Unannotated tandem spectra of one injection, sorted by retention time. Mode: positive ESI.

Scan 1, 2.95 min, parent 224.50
```
144.1018;35.1
149.0229;52.6
169.0349;69.9
191.0196;23.2
203.0513;83.1
203.1419;32.7
204.0607;55.0
205.1588;100.0
219.1744;28.5
220.1801;30.5
```

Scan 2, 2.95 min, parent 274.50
```
80.9476;5.1
121.0286;5.9
149.0231;100.0
150.0256;10.1
203.0559;6.7
205.0864;12.0
212.9987;10.5
226.0461;22.7
234.9810;5.8
258.1143;5.2
```

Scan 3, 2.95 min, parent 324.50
```
135.0025;31.1
142.9380;39.8
164.9209;61.5
169.0374;26.3
191.0226;20.6
203.0538;45.4
204.0635;36.2
226.0465;100.0
234.9839;28.4
242.0190;21.9
```

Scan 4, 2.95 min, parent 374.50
```
149.0232;20.8
164.9207;19.3
182.0806;22.4
203.0533;26.2
204.0614;39.5
226.0452;100.0
267.0016;48.6
355.0710;74.3
356.0699;26.2
371.0996;30.8
```

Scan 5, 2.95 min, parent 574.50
```
222.8743;31.0
226.0449;100.0
234.9826;33.5
242.0161;64.5
262.8812;33.5
367.9801;30.9
376.9173;39.0
394.9099;34.2
521.9098;49.6
552.2152;29.5
```

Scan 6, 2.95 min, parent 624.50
```
221.0849;18.7
226.0466;15.2
250.9581;12.5
355.0727;65.1
356.0720;21.8
357.0657;15.8
610.1872;100.0
611.1886;61.6
612.1859;33.6
613.1815;25.4
```

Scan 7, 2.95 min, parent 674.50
```
204.0629;52.8
226.0449;81.8
242.0199;62.3
342.0256;56.6
429.0941;100.0
431.0951;57.6
447.9498;73.5
475.0316;55.7
484.0245;85.4
494.9811;63.8
```

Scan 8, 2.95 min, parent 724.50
```
219.0248;68.0
220.0396;68.2
226.0481;100.0
242.0187;99.4
447.9250;64.8
528.8052;75.7
684.8315;92.8
700.8151;80.4
704.8961;60.5
708.7858;60.7
```

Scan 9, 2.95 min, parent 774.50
```
242.0213;43.4
560.8947;32.7
636.8434;50.3
678.8232;32.2
732.7521;37.4
737.9637;37.8
758.2223;93.7
759.1984;36.2
760.2075;100.0
762.7286;46.6
```

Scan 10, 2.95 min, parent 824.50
```
219.0247;74.7
242.0144;60.2
355.0709;61.4
551.4907;76.8
604.8765;87.6
768.8046;49.4
785.9595;74.9
800.7645;100.0
804.8863;58.9
806.6899;75.3
```

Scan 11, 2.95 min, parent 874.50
```
219.0292;52.9
226.0450;59.7
242.0242;51.1
542.8542;47.9
656.8514;62.8
666.8497;63.2
798.8514;100.0
845.7867;55.4
853.7567;71.6
854.8381;47.8
```

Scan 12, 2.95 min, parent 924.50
```
704.8361;34.0
732.8995;34.6
792.9112;36.0
812.8948;51.1
888.9216;30.5
896.8098;34.8
902.8345;100.0
909.2517;46.7
920.8837;38.8
922.2899;31.1
```

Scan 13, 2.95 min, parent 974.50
```
739.9477;59.3
760.7083;89.4
793.7465;76.7
890.8342;53.8
922.8770;66.2
931.9649;83.2
940.6247;44.2
951.6058;100.0
956.9543;84.2
959.6823;44.6
```

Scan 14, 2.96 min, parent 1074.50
```
840.3863;88.7
945.8988;78.4
1043.8929;82.4
1056.7491;99.5
1056.8954;99.5
1057.8467;66.4
1058.7609;99.6
1059.7828;83.0
1059.8386;100.0
1070.7467;83.4
```

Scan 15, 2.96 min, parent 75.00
```
51.0231;6.0
53.0024;15.7
55.0537;7.4
58.0658;11.5
59.0534;100.0
60.0451;95.3
61.0379;41.0
65.0378;6.1
69.0456;16.6
73.0663;6.8
```

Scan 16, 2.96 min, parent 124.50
```
56.0489;21.8
58.0639;90.9
59.0715;28.2
65.0366;15.2
70.0640;28.2
84.0431;61.5
84.0798;23.5
91.0528;32.5
118.0854;100.0
119.0413;14.6
```

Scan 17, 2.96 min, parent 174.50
```
70.0647;18.8
91.0545;49.4
95.0492;22.5
119.0493;51.0
123.0439;59.2
136.0752;100.0
147.0445;20.5
162.1118;30.2
165.0543;45.2
169.0350;38.7
```

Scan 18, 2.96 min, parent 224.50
```
144.1019;50.9
149.0219;34.5
169.0344;74.8
191.0159;32.0
203.0523;77.3
203.1442;36.4
204.0622;86.6
205.1580;100.0
219.1731;28.1
220.1802;29.7
```

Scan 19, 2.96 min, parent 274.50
```
80.9472;6.7
135.0018;5.3
149.0221;100.0
150.0248;11.2
164.9200;8.6
205.0817;7.2
212.9995;12.8
226.0439;41.1
234.9816;10.5
258.1091;6.3
```

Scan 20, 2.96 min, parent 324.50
```
142.9403;28.3
164.9211;80.2
169.0353;40.9
174.0144;24.2
180.8968;24.3
182.0816;20.6
203.0544;44.6
204.0623;38.7
226.0473;100.0
234.9814;45.7
```

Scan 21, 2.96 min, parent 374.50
```
149.0200;23.2
203.0524;32.6
204.0614;36.1
226.0447;100.0
242.0184;23.8
266.9989;48.0
355.0682;77.2
356.0668;26.4
357.0637;21.8
371.1006;37.2
```

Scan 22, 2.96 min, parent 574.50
```
222.8801;20.3
226.0452;100.0
234.9846;30.3
242.0209;35.9
376.9188;21.9
378.9364;28.4
415.8939;22.1
495.9992;25.0
541.9082;23.0
557.9805;27.7
```

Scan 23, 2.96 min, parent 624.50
```
221.0859;17.7
226.0450;22.1
281.0516;20.9
355.0696;74.6
356.0711;38.6
357.0740;14.9
610.1853;100.0
611.1856;68.3
612.1847;44.0
613.1866;25.9
```

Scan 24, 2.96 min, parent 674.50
```
226.0453;87.1
322.8294;50.1
341.0212;57.0
355.0677;56.2
429.0874;100.0
430.0902;72.0
446.9727;69.4
483.9080;50.9
652.8184;61.4
659.8813;49.5
```

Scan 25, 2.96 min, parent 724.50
```
220.0374;88.2
226.0435;100.0
242.0156;77.7
431.9952;85.6
528.9321;91.8
556.8750;64.8
558.8831;64.9
636.8392;83.5
659.7428;63.5
700.8066;65.4
```

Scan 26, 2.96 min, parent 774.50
```
220.0334;66.0
637.8372;58.6
688.9324;85.4
743.9037;60.4
754.6286;89.4
757.8209;76.7
758.2239;100.0
759.2391;67.7
761.2198;77.5
762.7620;67.9
```

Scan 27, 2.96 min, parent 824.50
```
226.0476;81.4
242.0219;100.0
432.0285;84.4
515.0124;60.9
638.7876;68.1
657.7493;60.3
658.9233;77.5
679.9398;78.8
710.7498;62.6
810.7737;81.8
```

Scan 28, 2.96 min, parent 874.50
```
766.7922;65.3
816.9764;39.6
818.7436;59.5
850.8047;40.7
852.8104;56.1
853.8012;61.3
854.8298;50.7
863.7136;50.9
866.8749;40.8
868.8055;100.0
```

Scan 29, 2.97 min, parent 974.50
```
242.0200;56.1
749.7833;65.4
768.5182;41.4
790.7256;63.5
800.7405;59.1
926.8108;100.0
953.7592;83.0
955.9061;92.3
958.8250;64.7
970.6419;46.5
```

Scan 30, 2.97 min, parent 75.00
```
53.0011;20.8
56.0488;7.4
58.0637;10.3
59.0502;100.0
60.0431;97.9
61.0357;51.9
65.0368;10.3
69.0433;9.9
70.0633;10.4
73.0613;11.7
```

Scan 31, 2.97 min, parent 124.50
```
56.0485;15.4
58.0646;73.1
59.0709;24.1
70.0637;26.1
84.0428;51.5
84.0799;13.6
91.0526;24.9
114.0652;17.4
118.0853;100.0
119.0406;22.4
```

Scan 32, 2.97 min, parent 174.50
```
91.0548;44.5
119.0498;57.4
123.0447;59.8
136.0763;100.0
137.0800;19.1
147.0454;28.6
157.0961;19.1
162.1134;36.4
165.0556;55.0
169.0366;50.3
```

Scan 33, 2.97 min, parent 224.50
```
142.0841;27.5
144.0993;57.8
149.0216;55.4
169.0350;100.0
191.0166;34.1
203.0509;79.8
204.0618;82.0
205.1576;99.3
219.1744;38.5
220.1806;40.1
```

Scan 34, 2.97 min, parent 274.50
```
80.9480;4.5
149.0242;100.0
150.0271;11.0
164.9209;4.9
203.0521;4.5
205.0873;7.9
212.9999;11.2
226.0460;26.8
234.9830;6.4
258.1150;5.0
```

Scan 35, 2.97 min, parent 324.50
```
135.0025;32.5
142.9401;27.5
164.9208;49.4
169.0353;27.5
182.0829;28.9
203.0529;32.9
204.0648;29.2
226.0479;100.0
234.9837;26.7
242.0210;24.2
```

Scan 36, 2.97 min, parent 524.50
```
164.9199;36.5
226.0433;55.2
242.0210;36.0
281.0504;100.0
282.0532;36.7
332.9452;30.5
503.1040;40.6
519.1351;59.4
520.1345;32.1
521.1401;26.7
```

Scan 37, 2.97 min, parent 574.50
```
226.0476;100.0
234.9772;40.4
242.0214;77.5
257.9932;37.6
392.8938;39.2
401.9260;32.2
403.0097;39.7
417.8943;31.3
538.8339;30.4
558.8893;31.1
```

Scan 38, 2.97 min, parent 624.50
```
221.0843;25.2
226.0440;32.3
242.0182;20.8
281.0502;29.2
355.0709;83.4
356.0678;18.2
416.0550;19.9
610.1833;100.0
611.1871;40.5
612.1768;39.2
```

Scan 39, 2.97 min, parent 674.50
```
204.0560;60.2
220.0314;40.3
226.0426;46.2
341.0146;51.9
355.0733;37.9
429.0850;100.0
430.0862;41.8
470.8379;43.8
485.8867;57.7
495.9906;38.8
```

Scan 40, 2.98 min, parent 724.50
```
204.0632;63.3
220.0367;73.6
226.0462;100.0
242.0209;70.9
322.8279;49.2
367.9698;57.4
504.9412;72.9
680.8787;54.0
683.7892;60.8
720.8600;52.5
```

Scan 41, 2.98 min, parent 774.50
```
220.0387;37.4
226.0408;33.7
578.8591;36.7
716.8285;35.4
756.8531;51.9
758.2288;100.0
759.2150;55.8
760.2128;57.5
760.9606;40.5
769.6104;30.8
```

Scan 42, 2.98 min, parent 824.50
```
226.0480;100.0
242.0204;65.0
569.9407;68.1
577.5156;86.5
579.5366;91.3
665.9086;73.6
721.8082;91.3
731.9435;91.9
734.8348;92.1
810.7122;70.5
```

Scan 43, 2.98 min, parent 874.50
```
226.0486;61.2
242.0222;100.0
577.5195;74.3
579.5374;91.8
680.8413;87.0
730.8359;66.6
840.5699;63.9
852.8190;93.4
854.5319;64.4
863.7885;86.3
```

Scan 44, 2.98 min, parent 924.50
```
226.0470;52.2
242.0144;73.3
355.0725;46.3
744.9152;77.7
746.8120;100.0
866.9865;47.9
900.5544;48.8
909.8936;49.0
913.2474;49.1
920.9430;49.4
```

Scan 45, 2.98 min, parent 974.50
```
917.7266;56.7
925.8137;67.3
937.8077;41.7
937.9640;46.9
950.7195;75.9
950.9736;42.0
955.9272;57.9
960.5699;47.5
961.6119;42.2
962.8456;100.0
```

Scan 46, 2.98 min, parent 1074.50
```
220.0386;63.2
242.0208;77.2
736.7885;60.8
804.8693;50.9
852.7990;52.3
927.6838;54.6
997.8884;56.6
1015.7496;100.0
1052.6711;58.2
1054.7982;58.3
```

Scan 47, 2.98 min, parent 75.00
```
53.0023;10.7
55.0547;8.1
56.0497;4.5
58.0654;6.2
59.0549;82.4
60.0449;100.0
61.0383;40.9
65.0403;7.3
69.0457;24.9
70.0660;6.8
```

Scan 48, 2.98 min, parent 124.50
```
56.0491;13.5
58.0647;79.7
59.0716;19.7
65.0387;14.8
70.0648;24.9
84.0436;47.9
84.0794;14.9
91.0528;22.8
118.0858;100.0
119.0412;18.8
```

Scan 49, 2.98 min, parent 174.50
```
91.0527;44.4
95.0484;23.9
119.0484;54.2
123.0437;62.3
136.0748;100.0
141.0410;18.9
147.0436;24.5
162.1119;29.4
165.0544;41.3
169.0357;40.7
```

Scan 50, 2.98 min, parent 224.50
```
142.0853;35.2
144.1004;57.6
149.0229;52.5
169.0362;89.7
191.0200;45.4
203.0516;100.0
204.0617;92.0
205.1582;98.7
215.0147;32.7
220.1821;48.1
```

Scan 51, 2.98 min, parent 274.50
```
135.0012;6.1
149.0236;100.0
150.0267;11.7
164.9210;9.7
203.0542;8.8
205.0843;13.1
212.9996;23.0
226.0450;38.4
234.9830;10.7
258.1103;11.4
```

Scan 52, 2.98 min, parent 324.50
```
135.0029;27.1
142.9393;30.5
164.9220;46.4
169.0381;24.5
182.0809;24.3
203.0532;34.6
204.0627;30.7
213.0013;22.3
226.0466;100.0
234.9810;33.6
```

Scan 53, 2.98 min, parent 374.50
```
73.0452;22.9
149.0222;19.5
182.0794;31.6
203.0516;35.4
204.0608;41.0
226.0435;100.0
266.9980;40.8
355.0694;51.4
356.0706;17.0
371.1032;30.1
```

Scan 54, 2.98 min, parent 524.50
```
164.9190;39.6
226.0441;47.9
242.0172;25.6
281.0491;100.0
282.0515;45.3
338.9177;21.6
415.0396;31.4
503.1050;53.2
504.1157;25.7
519.1346;32.4
```

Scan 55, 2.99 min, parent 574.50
```
180.8938;30.3
226.0450;100.0
234.9834;40.4
242.0198;45.4
338.9189;29.4
367.9708;27.1
376.9165;38.3
400.9069;31.8
438.0346;28.5
571.0350;29.3
```

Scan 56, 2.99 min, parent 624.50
```
221.0821;19.9
226.0439;27.1
242.0154;14.1
355.0696;67.6
356.0749;21.6
357.0654;30.9
610.1825;100.0
611.1758;55.5
612.1851;47.1
613.1774;32.3
```

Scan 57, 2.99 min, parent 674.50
```
204.0605;42.5
226.0451;55.0
429.0905;100.0
430.0962;44.3
498.0079;41.7
518.8275;46.8
537.8320;44.7
540.9296;54.4
626.8776;48.0
662.9141;88.5
```

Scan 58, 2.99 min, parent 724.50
```
220.0361;70.1
226.0451;93.0
242.0215;100.0
446.9702;50.9
556.8879;51.5
619.8588;54.4
656.8550;59.0
678.8166;50.2
684.8201;69.3
685.8699;56.8
```

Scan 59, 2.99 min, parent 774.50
```
203.0496;66.0
220.0383;59.4
441.9699;67.9
551.5045;55.8
580.5728;65.8
608.9954;55.2
681.6859;58.3
752.7128;81.8
758.2225;100.0
760.2348;61.6
```

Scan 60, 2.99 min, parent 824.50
```
577.5149;100.0
621.7868;75.1
640.8283;69.8
660.0180;53.2
703.9885;54.9
756.7555;57.2
784.8190;64.4
788.9191;51.7
802.9193;52.1
805.9995;58.7
```

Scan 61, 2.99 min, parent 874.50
```
781.8981;57.9
782.9133;85.8
814.6990;58.4
817.8159;100.0
821.9384;58.6
827.9333;58.8
842.8625;77.2
851.8701;62.9
862.8789;60.8
870.7305;60.8
```

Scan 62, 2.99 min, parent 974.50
```
220.0365;65.3
764.8889;70.5
871.7879;86.2
917.7182;66.7
932.6603;100.0
936.8293;89.1
951.9711;78.6
957.5173;67.5
960.9420;79.0
962.8604;79.0
```

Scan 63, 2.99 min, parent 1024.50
```
834.0112;60.6
884.8246;70.2
954.8107;64.8
973.8468;61.9
990.7322;66.1
1005.1643;58.2
1007.9601;63.0
1008.9298;100.0
1009.9249;63.0
1021.3654;75.4
```

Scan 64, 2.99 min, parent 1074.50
```
880.4277;50.4
1016.7670;43.3
1033.2880;43.7
1056.9254;33.2
1064.2953;44.3
1064.7515;33.3
1066.8353;33.3
1067.7766;33.3
1068.9813;100.0
1072.5535;33.4
```

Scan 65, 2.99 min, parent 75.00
```
53.0038;12.4
55.0545;6.1
56.0496;4.7
59.0521;100.0
60.0449;58.8
61.0375;31.3
65.0396;6.0
69.0470;8.9
70.0664;6.9
72.0804;4.6
```

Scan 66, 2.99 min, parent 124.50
```
56.0504;16.8
58.0655;100.0
59.0726;26.0
65.0384;15.7
70.0656;31.0
84.0448;39.6
84.0816;19.3
91.0544;25.6
118.0863;97.4
119.0418;19.0
```

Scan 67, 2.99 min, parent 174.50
```
91.0547;48.1
95.0499;22.7
119.0506;58.3
123.0449;60.2
136.0763;100.0
141.0425;19.2
147.0448;26.1
162.1129;24.9
165.0553;43.4
169.0362;45.6
```

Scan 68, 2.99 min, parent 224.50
```
144.1018;41.9
149.0225;53.6
165.0562;32.4
169.0367;90.5
191.0188;37.9
203.0520;92.5
203.1416;33.9
204.0617;93.8
205.1584;100.0
220.1826;40.7
```

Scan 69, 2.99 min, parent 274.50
```
80.9469;7.8
96.9202;5.9
135.0018;5.3
149.0233;100.0
150.0254;10.7
164.9195;7.5
205.0847;5.9
213.0002;17.0
226.0453;30.9
234.9804;9.1
```

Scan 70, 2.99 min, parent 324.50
```
135.0023;33.1
142.9381;37.3
164.9208;53.0
169.0354;29.7
182.0801;25.8
203.0522;42.0
204.0622;26.3
226.0447;100.0
234.9804;33.7
242.0181;27.3
```

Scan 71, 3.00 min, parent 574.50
```
164.9204;34.1
180.8926;32.3
226.0442;100.0
234.9813;48.1
242.0167;57.6
367.9763;43.8
376.9112;25.7
383.9449;25.0
392.8800;27.1
553.9529;33.2
```

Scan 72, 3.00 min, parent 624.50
```
221.0863;24.2
226.0447;36.1
355.0717;97.1
356.0681;28.4
357.0642;17.4
416.0494;20.7
610.1817;100.0
611.1752;69.0
612.1754;51.9
613.1849;34.1
```

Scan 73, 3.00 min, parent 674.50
```
204.0621;100.0
220.0377;75.8
226.0443;82.6
429.0888;82.6
432.0397;88.2
507.8647;75.8
511.9557;87.6
618.8696;77.1
658.8193;98.9
660.9468;76.7
```

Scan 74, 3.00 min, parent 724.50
```
226.0484;100.0
242.0229;66.4
376.9158;84.8
438.0329;50.7
446.9768;61.6
462.9481;43.9
504.9311;43.3
638.8375;68.2
666.8270;44.8
672.7441;70.0
```

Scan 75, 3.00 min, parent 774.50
```
220.0384;45.8
226.0437;52.3
242.0195;52.9
478.9265;37.8
618.8942;54.7
678.7938;55.7
705.8253;37.5
743.8001;56.0
758.2194;100.0
759.2258;76.2
```

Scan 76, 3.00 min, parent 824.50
```
204.0651;57.5
220.0374;54.8
226.0420;70.7
624.8846;100.0
625.9619;66.6
630.8254;50.1
637.8970;50.4
756.8794;91.5
803.6954;75.4
803.8995;84.9
```

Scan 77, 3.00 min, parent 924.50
```
607.5740;37.0
728.8974;37.5
734.8378;32.6
735.7496;32.3
817.8739;45.4
869.8533;35.1
875.7235;41.1
907.8196;35.9
908.2785;35.9
922.0138;100.0
```

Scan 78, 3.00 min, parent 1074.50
```
813.9651;41.5
934.8630;44.5
947.8660;53.8
1022.8907;46.5
1040.7754;37.5
1053.8420;100.0
1054.6965;85.1
1059.8671;66.3
1060.6028;37.9
1064.7737;38.0
```

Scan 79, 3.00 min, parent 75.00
```
53.0014;7.2
55.0516;8.7
56.0480;6.2
58.0282;4.6
58.0650;5.5
59.0552;53.1
60.0432;100.0
61.0377;32.8
65.0392;7.3
69.0435;11.6
```

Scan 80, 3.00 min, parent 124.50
```
56.0503;18.1
58.0660;81.0
59.0724;24.0
70.0658;31.0
77.0385;11.2
84.0456;41.1
84.0813;13.3
91.0554;21.5
118.0862;100.0
119.0433;13.6
```

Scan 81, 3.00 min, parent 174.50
```
91.0538;45.5
95.0489;20.7
119.0499;58.8
123.0452;59.5
136.0770;100.0
141.0422;18.6
147.0454;24.9
162.1145;26.9
165.0559;49.5
169.0376;42.9
```

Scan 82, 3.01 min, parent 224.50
```
80.9482;24.1
144.1038;44.4
149.0263;47.7
169.0371;100.0
191.0170;44.4
203.0531;86.0
203.1440;31.0
204.0639;97.8
205.1602;77.1
219.1759;23.4
```

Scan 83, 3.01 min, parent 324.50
```
135.0029;29.9
136.0750;21.9
142.9395;41.5
164.9199;49.8
169.0351;43.9
182.0830;28.2
203.0528;33.3
204.0627;27.9
226.0459;100.0
242.0191;22.2
```

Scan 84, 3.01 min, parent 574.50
```
226.0429;100.0
234.9802;42.4
242.0155;52.1
354.9077;37.0
367.9734;34.7
376.9092;28.9
416.0578;31.4
424.9828;29.5
446.9723;34.8
534.1985;34.1
```

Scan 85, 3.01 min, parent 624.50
```
221.0824;39.8
226.0450;54.5
281.0528;25.2
355.0691;97.6
356.0705;25.6
357.0681;27.3
446.9768;33.0
610.1862;100.0
611.1888;75.9
612.1822;39.4
```

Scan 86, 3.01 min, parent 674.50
```
226.0444;90.0
242.0215;62.5
341.0221;53.3
429.0925;100.0
430.0909;53.9
462.9625;62.2
492.9475;84.9
497.0190;58.0
520.9110;50.6
578.8518;71.7
```

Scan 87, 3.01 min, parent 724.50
```
203.0514;49.9
204.0612;47.5
220.0365;61.2
226.0432;100.0
242.0174;47.5
367.9818;60.0
460.9685;49.9
462.9550;48.3
482.9294;51.0
698.7745;49.7
```

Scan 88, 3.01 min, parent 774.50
```
204.0628;46.3
226.0414;48.9
242.0197;44.6
593.7643;69.3
739.8157;41.3
758.2217;100.0
759.2307;84.1
760.2084;65.7
761.2237;42.1
762.2192;52.3
```

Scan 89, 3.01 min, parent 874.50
```
242.0176;67.3
551.4907;73.0
702.7783;100.0
790.8754;67.5
832.8610;79.2
836.7209;79.3
851.8268;90.1
852.7634;90.9
856.7828;80.3
858.9377;76.0
```

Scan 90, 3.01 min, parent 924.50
```
830.8489;59.5
846.8660;60.0
862.8079;53.0
871.8912;84.1
889.8145;100.0
893.9210;69.4
897.7505;69.5
903.7691;54.2
907.2311;78.1
907.2921;54.4
```

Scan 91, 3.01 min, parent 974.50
```
704.8277;48.6
770.7739;76.9
802.9308;51.9
814.9716;83.6
873.8314;86.6
887.8849;82.5
920.7795;100.0
939.8568;89.8
954.8571;85.5
970.7416;68.5
```

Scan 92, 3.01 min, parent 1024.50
```
894.0392;46.8
899.7065;47.0
936.7811;47.9
950.7682;48.3
1000.7845;74.9
1007.8517;49.7
1008.7935;49.7
1010.8758;62.2
1014.2681;75.4
1019.9164;100.0
```

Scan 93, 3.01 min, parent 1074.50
```
204.0638;43.4
895.8897;52.9
950.0803;43.6
986.8636;100.0
992.2968;66.8
995.6406;44.7
1008.9011;44.9
1014.7004;67.6
1020.8412;56.5
1040.7090;45.6
```

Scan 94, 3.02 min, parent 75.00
```
53.0021;6.1
55.0534;7.7
58.0646;5.6
59.0533;100.0
60.0446;59.8
61.0396;25.4
65.0391;6.8
67.0547;7.1
69.0439;21.5
70.0637;8.0
```

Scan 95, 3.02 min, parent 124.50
```
56.0497;18.5
58.0649;100.0
59.0724;28.8
65.0381;18.8
70.0652;36.4
84.0444;52.0
84.0810;19.0
91.0550;24.7
118.0867;98.2
119.0436;19.0
```

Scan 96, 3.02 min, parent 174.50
```
91.0548;46.7
95.0495;24.5
119.0495;56.4
123.0446;61.0
136.0766;100.0
141.0420;18.1
147.0450;22.7
162.1137;27.8
165.0554;45.8
169.0367;43.5
```

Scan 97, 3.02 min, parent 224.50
```
70.0642;29.7
144.1009;48.8
149.0211;35.3
169.0349;90.3
191.0135;37.1
203.0536;77.2
203.1422;36.3
204.0638;79.8
205.1576;100.0
220.1826;28.9
```

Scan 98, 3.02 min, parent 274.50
```
80.9454;6.0
104.1052;5.0
149.0225;100.0
150.0252;11.0
164.9198;4.6
203.0515;5.2
205.0812;10.4
212.9978;13.0
226.0443;26.6
234.9796;8.9
```

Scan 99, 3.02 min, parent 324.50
```
135.0028;29.4
142.9391;44.4
164.9207;52.3
169.0365;42.2
182.0804;56.1
203.0526;48.2
204.0627;45.7
226.0453;100.0
234.9818;34.4
242.0190;37.8
```

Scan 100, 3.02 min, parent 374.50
```
149.0235;24.9
165.0559;16.9
182.0819;33.6
203.0537;35.2
204.0627;52.2
226.0446;100.0
266.9998;37.5
355.0706;58.2
356.0704;22.7
371.1017;32.4
```

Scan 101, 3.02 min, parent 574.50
```
226.0473;100.0
242.0175;43.3
354.9314;44.5
367.9854;47.9
376.9169;58.1
383.9573;40.9
390.9088;35.6
403.0182;78.2
408.8874;39.0
551.4962;60.4
```

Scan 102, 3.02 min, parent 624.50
```
221.0827;31.6
226.0456;50.5
281.0521;31.8
355.0668;94.1
356.0645;37.9
357.0616;32.0
610.1811;100.0
611.1806;46.3
612.1942;61.0
613.1844;33.7
```

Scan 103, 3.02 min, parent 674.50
```
226.0415;82.4
242.0173;53.4
355.0694;66.3
429.0966;100.0
430.0939;46.2
498.9442;51.6
511.9742;66.8
616.9348;48.4
628.9765;53.1
660.9258;61.5
```

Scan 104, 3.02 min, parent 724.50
```
204.0636;45.4
220.0291;47.2
226.0434;100.0
568.9153;45.6
636.8248;68.0
671.8553;79.3
672.8117;47.3
674.7899;44.8
676.9072;59.7
685.8576;45.1
```

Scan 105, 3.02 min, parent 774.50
```
531.8601;38.0
616.8274;46.1
617.9136;40.8
721.9728;42.6
734.8029;44.5
754.6345;44.9
758.2157;78.7
759.2118;89.4
760.2123;100.0
761.2167;41.0
```

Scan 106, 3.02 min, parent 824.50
```
226.0417;76.4
242.0213;100.0
462.9594;48.3
551.5211;66.4
620.8614;56.0
664.9567;57.9
736.7987;81.2
768.8765;72.6
778.9085;83.4
810.5903;85.2
```

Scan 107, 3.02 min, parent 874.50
```
577.5190;98.7
579.5391;59.7
775.7997;47.4
817.8851;48.7
850.7820;100.0
852.8057;89.1
854.7121;69.5
854.8126;61.1
864.7676;72.3
867.8735;50.3
```

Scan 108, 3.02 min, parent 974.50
```
635.8612;69.0
722.7975;58.4
729.9301;58.7
731.8702;58.7
746.8029;98.9
790.8489;81.4
883.6851;86.1
893.6414;75.7
910.8294;76.5
942.3556;100.0
```

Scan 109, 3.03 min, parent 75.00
```
53.0008;12.1
55.0531;5.9
58.0637;10.3
59.0512;85.7
60.0430;100.0
61.0380;36.6
65.0385;6.0
69.0415;16.1
70.0625;6.2
71.0524;10.9
```

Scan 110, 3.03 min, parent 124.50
```
56.0496;17.2
58.0654;83.5
59.0728;30.2
70.0655;29.0
73.0652;16.8
84.0448;45.4
84.0813;16.3
91.0548;30.1
118.0861;100.0
119.0419;16.9
```

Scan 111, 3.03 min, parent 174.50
```
91.0536;42.9
95.0488;23.6
119.0495;52.1
123.0447;60.7
136.0762;100.0
141.0414;17.6
147.0440;21.5
162.1137;30.3
165.0556;46.8
169.0373;43.0
```

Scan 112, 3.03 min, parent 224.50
```
144.1008;41.3
149.0224;48.0
169.0366;100.0
191.0136;43.3
203.0512;81.2
203.1419;36.6
204.0617;72.1
205.1595;81.0
219.1754;30.9
220.1819;29.9
```

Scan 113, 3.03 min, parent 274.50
```
80.9466;5.0
121.0272;4.4
149.0230;100.0
150.0263;11.6
164.9179;5.1
205.0864;6.3
213.0000;11.6
226.0455;25.2
234.9798;8.9
```

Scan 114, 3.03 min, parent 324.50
```
80.9466;32.3
135.0019;49.6
137.0451;33.8
142.9378;51.6
164.9189;61.9
169.0373;71.0
182.0818;44.7
203.0534;59.0
204.0613;42.8
226.0448;100.0
```

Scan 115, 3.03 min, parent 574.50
```
164.9197;37.0
180.8946;35.6
221.0823;34.0
226.0426;100.0
234.9803;35.0
242.0156;29.9
286.9316;30.5
352.8878;31.5
400.9013;33.6
424.9975;29.5
```

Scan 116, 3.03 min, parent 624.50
```
221.0846;22.5
226.0482;21.4
281.0537;15.8
355.0711;76.3
356.0703;32.0
357.0714;19.3
610.1814;100.0
611.1821;62.6
612.1777;59.0
614.1776;17.0
```

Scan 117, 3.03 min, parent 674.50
```
220.0402;53.7
226.0448;44.9
242.0211;43.5
341.0170;48.1
355.0700;49.0
429.0950;100.0
430.0883;38.2
446.9746;81.8
462.9542;61.3
495.9988;45.3
```

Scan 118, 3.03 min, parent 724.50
```
204.0631;55.7
226.0427;100.0
242.0189;52.5
376.9110;67.0
446.9752;46.8
454.0118;48.9
462.9532;80.1
504.9343;61.7
517.8899;50.2
673.9820;59.3
```

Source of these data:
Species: Homo sapiens
MS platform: TripleTOF 5600+
Sample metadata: clinical group: NASH with hepatocellular carcinoma; method: SWATH positive mode; material: serum
Data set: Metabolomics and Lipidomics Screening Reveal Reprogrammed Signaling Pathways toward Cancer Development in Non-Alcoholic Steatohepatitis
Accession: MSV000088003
